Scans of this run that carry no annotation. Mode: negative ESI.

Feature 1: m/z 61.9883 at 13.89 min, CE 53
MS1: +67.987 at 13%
61.988 100

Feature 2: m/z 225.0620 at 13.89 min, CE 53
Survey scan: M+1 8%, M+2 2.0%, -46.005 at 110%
66.906 93
105.114 100
108.923 91
124.107 87

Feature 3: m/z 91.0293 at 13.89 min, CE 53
58.717 21
60.274 23
64.942 23
74.492 23
81.685 27
91.030 100

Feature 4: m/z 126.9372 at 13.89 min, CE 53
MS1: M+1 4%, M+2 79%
52.298 29
57.153 26
58.087 28
59.194 32
70.433 31
82.947 100
98.235 33
120.774 35

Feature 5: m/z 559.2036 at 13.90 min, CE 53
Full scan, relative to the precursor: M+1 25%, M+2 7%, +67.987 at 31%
78.959 100
91.975 12
102.937 9
114.066 9
168.044 17
242.081 22
295.274 12
302.102 31
304.063 11
492.746 11
527.278 10

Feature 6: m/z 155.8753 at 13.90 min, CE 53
57.976 100
91.973 17
91.978 13
155.876 28

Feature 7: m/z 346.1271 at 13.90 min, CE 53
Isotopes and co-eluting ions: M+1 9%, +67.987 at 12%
89.025 100
91.972 19
91.977 20
146.080 15
218.083 16

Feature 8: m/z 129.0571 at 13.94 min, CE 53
54.755 95
58.967 83
87.117 100

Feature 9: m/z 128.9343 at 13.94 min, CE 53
56.296 77
59.455 67
62.552 76
63.476 73
78.139 74
85.271 100
114.206 83

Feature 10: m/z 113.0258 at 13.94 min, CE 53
64.920 15
68.996 100
85.030 37
91.976 53

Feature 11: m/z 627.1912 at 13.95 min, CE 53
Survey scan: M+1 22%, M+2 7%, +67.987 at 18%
75.021 62
78.960 100
91.973 73
93.921 65
155.161 70
485.230 70

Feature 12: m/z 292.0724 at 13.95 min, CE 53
55.040 31
69.987 29
78.959 100
85.867 31
91.974 99
187.169 35
242.081 58
277.013 34

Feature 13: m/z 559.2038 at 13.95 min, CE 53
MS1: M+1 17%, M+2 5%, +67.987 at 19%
50.955 20
62.894 21
63.087 23
78.959 100
100.092 21
304.260 28
391.844 30
535.034 31

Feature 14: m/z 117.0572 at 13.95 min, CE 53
54.106 45
72.307 56
73.030 100
80.772 63
117.057 63

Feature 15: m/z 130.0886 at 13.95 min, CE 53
50.531 79
55.736 85
58.869 92
96.881 99
113.169 100

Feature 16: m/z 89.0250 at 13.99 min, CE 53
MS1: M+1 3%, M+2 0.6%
71.014 3
87.009 2
89.025 100

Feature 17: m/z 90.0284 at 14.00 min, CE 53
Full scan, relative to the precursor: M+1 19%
51.794 3
58.434 3
60.997 3
66.532 4
77.859 4
90.029 100

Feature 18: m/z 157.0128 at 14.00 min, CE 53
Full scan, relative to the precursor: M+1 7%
52.012 19
89.025 100
121.832 20
132.000 27

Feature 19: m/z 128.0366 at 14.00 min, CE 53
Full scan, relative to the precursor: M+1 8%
62.003 36
62.895 38
63.940 39
73.054 39
128.037 100

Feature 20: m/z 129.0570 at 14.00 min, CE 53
50.422 87
67.158 79
85.067 100
115.886 87

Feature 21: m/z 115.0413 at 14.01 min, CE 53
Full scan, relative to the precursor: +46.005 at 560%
62.774 68
65.068 66
69.376 76
78.354 72
78.764 72
109.125 70
110.965 100

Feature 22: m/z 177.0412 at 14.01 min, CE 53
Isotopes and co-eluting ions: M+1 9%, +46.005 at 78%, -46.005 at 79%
51.863 74
58.131 77
59.014 100
59.812 60
61.360 69
65.820 68
67.875 62
69.236 74
70.810 71
80.831 78
104.534 80
108.021 90

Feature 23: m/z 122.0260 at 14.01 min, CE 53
52.299 67
53.864 56
56.630 64
94.031 100
95.117 69
98.240 69
122.026 88

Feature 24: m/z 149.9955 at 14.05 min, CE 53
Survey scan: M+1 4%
51.601 74
54.599 64
56.206 68
65.783 86
77.212 82
85.465 79
86.315 77
90.856 78
99.920 83
147.260 100

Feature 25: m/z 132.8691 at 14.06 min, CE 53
50.464 10
54.174 11
69.477 12
79.045 12
79.920 11
128.806 11
132.869 100

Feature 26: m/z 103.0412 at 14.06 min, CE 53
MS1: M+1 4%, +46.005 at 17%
67.880 84
69.660 88
71.613 99
83.890 100
96.856 93

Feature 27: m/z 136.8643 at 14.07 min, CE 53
52.390 19
54.076 22
61.654 22
93.035 100
136.864 90

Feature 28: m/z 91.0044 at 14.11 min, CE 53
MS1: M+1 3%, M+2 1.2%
55.349 76
55.633 76
57.893 83
59.830 89
67.851 88
71.064 74
71.454 74
71.698 100

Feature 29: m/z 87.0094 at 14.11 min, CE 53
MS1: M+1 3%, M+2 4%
63.172 16
82.531 17
87.010 100

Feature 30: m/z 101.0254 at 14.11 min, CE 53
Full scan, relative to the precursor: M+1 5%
55.019 27
56.054 26
57.086 26
59.014 63
71.014 42
73.030 100
80.059 27
101.025 69

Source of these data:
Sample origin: Rattus norvegicus
MS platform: Thermo Q Exactive Orbitrap
Treatment: vehicle (saline)
Health: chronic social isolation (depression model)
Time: 3 weeks treatment
Material: serum
Sample: group: Chronic social isolation
Data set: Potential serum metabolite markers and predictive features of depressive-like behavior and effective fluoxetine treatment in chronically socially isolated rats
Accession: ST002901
